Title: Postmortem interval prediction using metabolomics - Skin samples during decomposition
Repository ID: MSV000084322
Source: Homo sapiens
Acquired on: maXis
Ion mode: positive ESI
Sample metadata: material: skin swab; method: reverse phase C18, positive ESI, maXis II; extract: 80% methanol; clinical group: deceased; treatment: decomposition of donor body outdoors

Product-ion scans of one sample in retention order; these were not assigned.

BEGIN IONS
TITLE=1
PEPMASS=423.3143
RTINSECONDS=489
421.337 100
421.291 17
421.193 21
407.342 17
407.262 15
405.348 18
347.827 16
325.279 14
297.256 14
292.279 14
271.251 15
270.219 15
269.242 24
269.181 16
265.194 18
255.202 20
240.172 21
237.045 20
213.161 15
193.153 22
180.992 45
179.159 17
166.130 15
163.106 19
159.116 15
151.133 20
123.079 14
111.111 18
END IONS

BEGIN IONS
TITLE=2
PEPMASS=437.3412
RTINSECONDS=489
435.337 100
435.276 53
423.236 87
421.308 85
416.285 27
362.298 85
356.205 57
323.234 85
288.946 52
278.228 65
217.167 77
213.119 60
210.107 63
191.171 62
188.074 68
172.066 87
153.079 72
141.127 100
109.103 92
108.086 87
END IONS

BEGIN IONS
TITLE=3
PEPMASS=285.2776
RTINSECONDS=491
261.907 30
251.176 100
231.164 83
167.099 84
163.156 83
157.124 60
150.138 79
147.053 90
115.074 89
111.068 94
95.084 86
95.073 63
85.095 95
END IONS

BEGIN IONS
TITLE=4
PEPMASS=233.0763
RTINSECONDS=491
233.071 100
233.008 10
232.063 6
END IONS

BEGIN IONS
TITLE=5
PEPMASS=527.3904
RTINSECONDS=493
527.386 100
525.417 26
524.419 10
523.399 8
510.385 12
489.413 7
485.177 11
484.332 7
480.411 9
355.228 11
352.302 10
345.182 10
341.312 8
326.970 7
258.116 6
245.151 8
243.112 6
241.168 6
241.101 8
238.170 7
227.140 16
218.158 7
190.114 19
189.160 16
182.111 12
173.127 7
125.122 17
109.095 14
END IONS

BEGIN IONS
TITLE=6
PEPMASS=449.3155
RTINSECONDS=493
449.318 100
447.343 9
447.248 14
447.206 9
446.378 5
443.736 10
431.369 10
409.320 16
395.775 6
348.288 9
229.129 12
125.056 10
116.075 21
END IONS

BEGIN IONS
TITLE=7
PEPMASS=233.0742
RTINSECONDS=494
233.077 100
215.090 17
173.134 21
END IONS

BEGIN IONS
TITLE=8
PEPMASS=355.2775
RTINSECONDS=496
355.274 100
337.232 21
331.296 28
313.281 20
299.265 17
264.995 17
211.193 20
END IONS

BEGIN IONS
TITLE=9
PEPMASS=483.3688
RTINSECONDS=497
483.369 100
481.352 16
481.137 8
467.404 10
465.413 7
464.417 7
445.395 10
442.348 12
441.344 19
441.050 11
427.347 11
419.228 13
360.313 7
343.196 11
333.038 7
307.159 13
295.202 10
227.204 8
224.123 7
218.208 15
209.107 17
199.131 7
198.071 9
191.105 17
187.136 12
183.112 14
179.161 12
177.124 14
END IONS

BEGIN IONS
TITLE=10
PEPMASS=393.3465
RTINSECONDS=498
393.350 100
377.321 16
373.221 16
337.287 19
337.097 15
305.211 19
295.241 21
281.235 31
276.274 22
253.199 19
241.188 33
225.158 23
213.152 20
201.128 16
189.149 16
167.029 27
165.135 17
163.113 15
159.121 20
157.105 35
149.126 15
139.146 17
133.100 26
131.082 21
97.061 20
93.066 19
91.056 29
83.082 25
END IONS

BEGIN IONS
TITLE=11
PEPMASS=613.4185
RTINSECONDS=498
611.465 59
611.424 53
597.548 47
597.428 46
553.412 41
500.372 43
447.274 46
438.414 47
437.232 60
431.263 45
427.287 52
405.355 46
399.240 48
384.318 50
366.143 89
359.206 41
355.277 42
341.322 88
311.251 60
299.249 73
295.001 100
261.111 80
251.017 61
215.164 74
152.098 48
141.129 46
119.083 49
95.050 83
END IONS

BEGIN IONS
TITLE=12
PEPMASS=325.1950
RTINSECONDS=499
325.192 100
279.229 20
269.127 11
211.135 9
83.082 13
END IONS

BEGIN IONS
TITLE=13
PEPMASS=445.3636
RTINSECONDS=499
445.358 100
443.329 48
427.355 66
427.293 39
425.377 23
410.355 46
409.326 23
409.295 23
389.164 28
382.286 31
381.365 33
381.292 27
343.168 29
329.243 23
301.263 26
283.242 25
269.140 23
247.161 25
233.224 33
219.136 22
193.123 33
187.115 33
186.112 27
179.061 23
171.104 25
161.130 27
159.121 36
97.063 42
END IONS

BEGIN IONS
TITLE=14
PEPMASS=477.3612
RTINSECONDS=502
475.365 46
475.314 66
475.142 37
474.068 17
473.310 33
459.350 46
444.355 33
440.341 43
438.359 48
438.325 48
437.338 21
421.267 39
419.234 60
397.348 61
307.246 45
279.219 43
245.179 34
235.189 68
204.100 60
195.102 33
187.146 48
179.120 68
171.138 100
141.154 15
109.103 65
END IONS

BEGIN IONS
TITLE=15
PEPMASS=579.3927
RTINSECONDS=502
579.393 100
577.447 23
577.405 14
577.359 18
561.479 22
300.252 14
299.258 24
295.225 15
290.762 13
282.226 16
281.244 46
279.219 20
277.215 15
264.268 13
263.229 21
200.180 13
183.170 12
179.101 15
173.107 24
166.099 13
165.125 15
161.104 14
141.088 14
139.079 13
125.131 15
123.080 20
107.085 17
83.070 19
END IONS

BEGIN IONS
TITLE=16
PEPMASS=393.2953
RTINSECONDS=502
393.294 100
390.823 1
378.335 1
294.215 1
280.164 1
279.156 4
279.100 1
261.155 1
225.175 1
171.089 1
168.041 1
167.033 8
159.117 1
150.026 2
149.995 1
149.019 16
148.984 1
148.952 1
145.106 1
133.099 1
114.141 1
113.132 1
106.045 1
END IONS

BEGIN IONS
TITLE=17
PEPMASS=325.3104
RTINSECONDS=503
309.225 57
270.238 80
270.132 17
269.240 42
256.156 73
186.228 44
183.120 48
111.122 100
111.081 69
101.060 62
END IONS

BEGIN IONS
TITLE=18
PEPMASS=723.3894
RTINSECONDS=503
723.400 57
721.569 12
650.374 8
611.283 8
605.439 8
465.220 10
437.199 8
424.223 8
419.262 12
413.255 23
389.268 8
387.231 8
337.105 100
335.726 8
329.190 10
321.129 13
315.106 11
313.192 11
291.228 9
291.207 10
279.229 9
273.186 8
249.211 9
249.034 10
232.133 9
169.092 10
115.077 8
115.052 8
END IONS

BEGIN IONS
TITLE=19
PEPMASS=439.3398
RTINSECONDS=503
439.345 100
437.334 26
437.268 14
437.204 14
423.379 8
421.317 11
419.387 9
394.162 15
355.321 20
333.309 15
295.169 16
275.236 14
248.180 20
233.045 19
227.179 13
215.142 14
205.197 15
199.128 18
195.112 22
179.133 17
163.101 17
153.094 18
137.058 7
135.066 16
107.087 16
96.092 19
91.046 12
END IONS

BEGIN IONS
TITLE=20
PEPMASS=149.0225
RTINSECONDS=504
149.021 100
121.030 22
106.039 6
105.030 11
END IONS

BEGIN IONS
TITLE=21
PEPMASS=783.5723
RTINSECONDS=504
781.536 18
780.561 19
762.589 16
551.362 15
473.328 11
414.271 28
414.234 16
413.260 100
413.186 12
407.071 12
396.371 17
395.310 32
395.241 16
394.301 67
394.264 14
393.295 98
393.251 49
393.218 15
393.141 16
390.344 14
370.323 13
332.209 14
283.266 14
282.156 17
258.213 22
243.216 15
191.147 11
149.123 11
END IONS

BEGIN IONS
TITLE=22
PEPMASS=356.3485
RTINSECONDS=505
356.347 100
354.298 5
338.317 7
314.254 6
289.042 4
246.228 5
222.020 4
221.988 3
219.210 5
217.261 6
191.166 6
169.982 4
139.104 10
115.097 4
114.090 6
109.094 6
97.100 3
END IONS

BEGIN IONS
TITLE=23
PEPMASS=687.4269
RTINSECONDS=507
687.418 27
685.514 41
685.467 37
684.482 29
667.469 32
612.356 26
599.328 33
555.274 27
484.171 27
483.224 47
427.161 41
425.145 34
425.113 29
401.205 47
401.120 27
371.087 39
315.031 54
313.017 27
297.018 100
263.124 26
248.984 32
239.012 30
229.027 29
225.045 43
213.102 46
189.165 32
157.078 26
125.107 30
END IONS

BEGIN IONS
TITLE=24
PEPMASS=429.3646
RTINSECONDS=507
427.355 100
427.272 20
427.235 15
411.371 13
410.362 16
409.318 11
391.333 13
375.345 13
353.326 11
315.226 15
285.137 15
271.198 14
257.186 13
253.190 10
211.145 21
199.140 10
189.126 11
177.130 29
176.137 11
175.108 12
170.109 13
159.107 11
145.107 14
131.078 12
122.070 10
109.082 12
97.064 9
93.049 11
END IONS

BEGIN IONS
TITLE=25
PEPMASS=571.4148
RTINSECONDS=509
569.432 26
568.420 19
568.347 12
567.337 16
553.410 100
429.306 22
428.313 45
428.277 18
427.304 58
425.293 15
383.309 74
372.249 14
371.245 52
288.309 17
264.252 15
232.123 16
228.130 14
227.123 95
190.111 13
189.103 19
183.176 20
172.108 22
171.103 16
167.102 19
166.112 17
149.048 13
127.109 35
125.093 20
END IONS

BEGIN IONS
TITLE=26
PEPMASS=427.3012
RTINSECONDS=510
425.377 87
425.336 85
425.190 46
424.504 63
411.355 50
411.296 51
410.336 50
408.409 73
408.373 48
407.313 46
391.331 100
385.281 48
367.351 43
283.249 58
273.254 46
245.229 75
235.224 63
217.181 88
205.171 44
189.110 52
180.187 42
161.129 73
155.033 52
150.135 50
149.125 88
97.080 56
95.085 73
81.063 53
END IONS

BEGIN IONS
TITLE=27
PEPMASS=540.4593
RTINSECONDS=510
540.457 100
537.573 15
525.432 13
522.438 17
521.390 14
520.102 11
427.386 12
423.354 15
401.199 12
383.320 14
355.244 17
354.300 11
311.294 12
283.276 41
282.271 24
261.108 11
239.118 18
229.186 13
178.087 16
174.109 20
156.093 19
139.101 21
138.099 15
123.108 13
122.071 13
110.095 16
97.102 11
94.058 10
END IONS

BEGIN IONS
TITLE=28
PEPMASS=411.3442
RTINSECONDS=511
411.343 100
395.366 9
395.308 7
394.339 5
393.312 5
392.352 7
391.345 7
366.372 5
324.276 5
225.196 5
212.203 5
201.149 7
197.135 5
183.168 18
181.107 5
177.119 5
175.143 7
155.142 5
155.121 6
155.086 6
149.130 6
145.103 5
123.111 6
119.993 8
113.136 13
97.103 6
95.074 5
85.072 7
END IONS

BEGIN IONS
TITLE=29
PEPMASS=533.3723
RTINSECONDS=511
533.377 100
531.390 9
531.352 4
531.322 4
530.356 4
512.349 4
500.697 5
485.282 5
406.295 4
392.239 4
383.329 5
383.306 8
383.276 4
335.181 4
320.205 4
318.198 4
313.220 6
303.206 4
297.236 5
279.224 4
277.209 5
256.236 4
249.120 5
233.071 4
229.174 4
217.072 7
173.111 5
136.107 4
END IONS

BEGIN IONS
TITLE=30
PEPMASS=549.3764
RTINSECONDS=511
549.371 100
547.449 8
547.364 5
532.398 11
531.328 7
503.228 6
490.324 6
480.384 6
433.259 5
377.234 14
356.261 8
355.290 15
355.245 7
338.102 9
330.217 7
317.321 8
295.228 6
295.188 5
258.069 6
239.232 5
235.171 5
229.106 6
195.106 13
173.100 8
163.119 6
135.114 6
117.067 5
113.137 8
END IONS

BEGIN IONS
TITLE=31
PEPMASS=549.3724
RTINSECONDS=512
549.373 100
547.436 7
547.377 9
433.307 6
433.282 6
433.259 6
411.316 5
378.291 4
377.245 10
368.338 4
355.284 5
349.193 9
343.237 4
337.111 13
295.215 6
293.218 5
277.207 9
275.154 6
265.056 4
245.223 6
206.112 4
199.055 4
196.107 4
195.134 8
195.099 5
189.126 5
184.167 4
97.089 4
END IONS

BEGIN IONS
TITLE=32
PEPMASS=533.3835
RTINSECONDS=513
533.376 100
531.447 19
531.392 34
531.327 17
530.383 4
517.457 12
476.350 7
460.320 13
434.250 6
417.244 13
413.307 15
377.278 15
277.208 12
275.203 17
247.189 16
233.080 10
210.114 10
209.149 7
199.138 12
189.120 17
176.149 9
159.915 12
157.124 21
111.108 9
104.998 12
END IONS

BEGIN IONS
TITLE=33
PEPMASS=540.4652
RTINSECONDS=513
538.404 78
523.434 65
522.448 42
507.379 40
479.371 54
399.282 74
399.233 54
398.327 44
383.298 75
383.275 67
332.223 42
327.234 65
321.255 42
314.266 61
295.211 51
284.274 49
282.296 42
281.303 41
257.192 63
201.137 47
174.105 63
156.086 97
127.108 46
126.082 100
125.061 48
117.088 62
99.023 44
93.069 56
END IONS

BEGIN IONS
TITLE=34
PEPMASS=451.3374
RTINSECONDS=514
451.335 100
449.388 3
449.335 4
449.286 2
449.245 2
436.384 16
433.363 6
432.446 3
431.349 4
418.364 4
413.337 4
340.167 5
320.336 4
309.217 4
301.134 3
271.270 6
255.204 2
241.102 4
227.125 4
215.097 5
196.131 4
175.140 4
161.130 4
125.097 5
109.066 4
91.056 4
85.093 4
END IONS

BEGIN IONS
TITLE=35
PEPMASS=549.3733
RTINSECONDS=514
549.372 100
547.473 5
534.363 4
477.263 4
442.987 5
434.278 3
412.268 5
411.316 5
378.270 4
357.297 4
356.253 3
355.286 8
327.170 3
303.285 7
295.247 4
293.212 14
266.004 4
225.164 5
209.141 4
195.085 5
195.068 4
183.177 7
173.109 5
173.019 4
143.095 6
112.074 5
99.076 9
95.081 5
END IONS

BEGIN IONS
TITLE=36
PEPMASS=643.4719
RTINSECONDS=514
643.469 100
641.479 14
641.419 5
641.306 6
640.486 13
569.355 5
533.369 7
509.286 6
442.288 14
437.308 6
361.199 5
361.160 7
359.194 5
351.238 13
349.177 5
323.174 6
313.273 7
233.179 5
227.122 9
207.093 6
201.153 6
197.029 8
192.135 5
189.108 6
188.117 7
185.099 6
181.087 6
125.057 8
END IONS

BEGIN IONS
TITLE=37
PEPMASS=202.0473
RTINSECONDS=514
202.047 100
202.004 15
201.201 4
201.163 6
201.120 8
200.972 12
END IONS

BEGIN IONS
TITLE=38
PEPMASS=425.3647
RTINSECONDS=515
423.365 79
423.326 100
423.242 42
423.194 61
422.353 41
405.358 66
393.355 66
328.247 47
311.126 50
294.937 44
291.257 58
240.870 60
223.149 44
219.187 72
217.190 44
217.143 40
216.162 51
205.196 43
180.976 48
170.117 41
163.133 44
151.151 48
149.131 45
149.070 61
123.117 53
123.063 44
95.078 57
91.060 71
END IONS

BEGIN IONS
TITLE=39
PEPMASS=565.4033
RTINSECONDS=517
565.411 100
563.409 27
563.340 18
562.516 14
545.523 17
531.481 16
453.243 19
437.324 13
427.336 14
411.267 16
395.286 14
393.347 17
383.328 14
383.257 21
377.317 13
369.315 15
345.288 18
324.276 14
311.304 18
295.198 14
283.293 19
281.213 22
271.218 16
264.269 28
237.149 20
230.159 24
227.205 29
91.049 14
END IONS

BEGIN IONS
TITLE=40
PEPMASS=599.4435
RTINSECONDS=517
599.450 100
597.463 8
597.404 4
596.498 5
596.449 3
596.424 3
562.501 3
561.362 3
545.388 3
472.355 3
423.362 3
411.353 7
399.296 4
393.339 4
343.177 3
307.183 5
278.226 4
260.245 4
260.219 4
257.207 4
191.192 3
188.124 4
170.117 6
169.126 3
165.054 4
159.116 3
109.098 4
100.063 4
END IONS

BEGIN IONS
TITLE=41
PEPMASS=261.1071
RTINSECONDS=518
176.068 100
END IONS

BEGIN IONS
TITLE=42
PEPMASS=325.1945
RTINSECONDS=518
325.191 100
323.151 11
321.973 12
309.215 12
291.169 9
289.100 13
256.227 11
242.255 5
225.145 6
214.210 8
145.094 14
END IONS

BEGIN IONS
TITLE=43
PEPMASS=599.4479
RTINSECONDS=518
599.444 100
597.458 24
596.503 12
565.331 10
561.481 12
537.442 11
411.353 11
394.362 12
391.332 10
384.311 10
383.319 10
369.199 10
365.135 11
327.234 10
314.308 10
281.235 27
276.181 14
263.232 10
235.178 13
233.216 10
227.174 15
217.160 12
211.208 17
175.142 11
170.115 18
169.101 11
152.147 12
115.112 13
END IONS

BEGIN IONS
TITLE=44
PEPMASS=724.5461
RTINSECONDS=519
724.540 80
722.524 82
721.548 55
721.449 36
665.496 36
612.285 28
520.171 36
430.365 32
399.261 29
355.063 37
354.192 27
345.246 28
328.199 34
306.173 34
305.142 28
266.253 27
256.242 28
255.236 62
255.185 34
245.220 31
232.052 26
228.190 28
227.191 100
200.170 34
199.163 37
196.108 31
172.133 43
171.146 61
END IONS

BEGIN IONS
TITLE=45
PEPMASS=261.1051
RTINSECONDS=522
261.108 100
259.291 6
259.189 10
189.127 8
END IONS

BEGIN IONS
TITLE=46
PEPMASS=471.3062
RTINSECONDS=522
471.310 100
469.361 11
468.322 7
456.248 5
453.318 3
451.364 3
431.356 4
429.374 2
428.344 5
427.361 9
427.330 6
424.424 5
405.427 5
383.204 9
337.097 7
326.240 3
295.301 7
291.279 7
278.160 6
269.195 6
226.040 4
215.103 5
203.101 10
161.127 6
139.113 4
111.079 8
END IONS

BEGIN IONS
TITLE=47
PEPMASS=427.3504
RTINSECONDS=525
427.357 100
425.257 19
411.357 21
411.325 22
409.375 32
409.341 37
393.343 18
331.252 29
299.262 26
293.279 21
272.182 19
245.225 19
238.047 18
236.175 22
229.128 27
217.158 23
207.205 20
193.178 20
187.139 24
185.119 20
173.093 27
147.109 24
137.101 18
135.114 20
125.095 29
125.060 24
109.096 20
95.088 23
END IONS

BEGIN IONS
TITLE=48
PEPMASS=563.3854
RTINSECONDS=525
563.383 100
561.418 4
419.275 12
419.239 6
407.241 3
399.288 3
397.282 4
386.346 3
384.327 2
384.182 4
383.332 3
383.270 4
365.223 3
363.247 3
363.215 10
357.191 3
341.235 4
306.158 3
280.228 3
280.133 4
279.161 2
273.165 3
261.100 3
181.069 6
173.068 3
172.137 3
171.123 3
171.080 3
END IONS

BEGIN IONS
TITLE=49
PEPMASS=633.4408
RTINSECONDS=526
633.435 100
631.558 12
631.412 47
631.334 12
630.454 12
629.429 11
575.435 11
563.404 14
543.422 13
463.351 12
411.332 15
403.239 14
397.289 12
366.946 16
350.238 12
333.158 13
289.133 13
259.229 18
257.209 18
218.103 14
217.133 17
190.136 13
187.094 18
172.135 16
171.141 13
165.115 15
147.081 21
107.090 11
END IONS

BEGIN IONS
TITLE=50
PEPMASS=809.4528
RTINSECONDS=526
809.459 100
807.617 14
737.488 13
634.548 17
596.117 16
543.976 13
497.328 16
478.207 13
470.348 13
455.316 16
449.337 14
440.306 14
431.191 14
413.386 13
367.023 26
349.162 15
337.089 24
302.714 14
293.203 14
265.035 13
253.197 14
199.113 15
177.102 12
128.093 16
125.118 14
118.095 19
115.076 21
109.039 16
END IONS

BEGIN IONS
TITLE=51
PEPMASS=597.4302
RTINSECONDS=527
595.457 100
581.468 47
577.476 50
563.411 63
427.307 87
411.305 56
399.247 67
397.312 48
368.350 47
317.184 52
299.259 63
294.218 84
293.261 47
293.182 54
265.256 81
259.214 59
243.133 56
235.162 55
229.143 47
227.120 53
217.195 54
185.110 66
163.148 49
137.131 66
115.113 50
107.071 51
101.064 49
93.066 52
END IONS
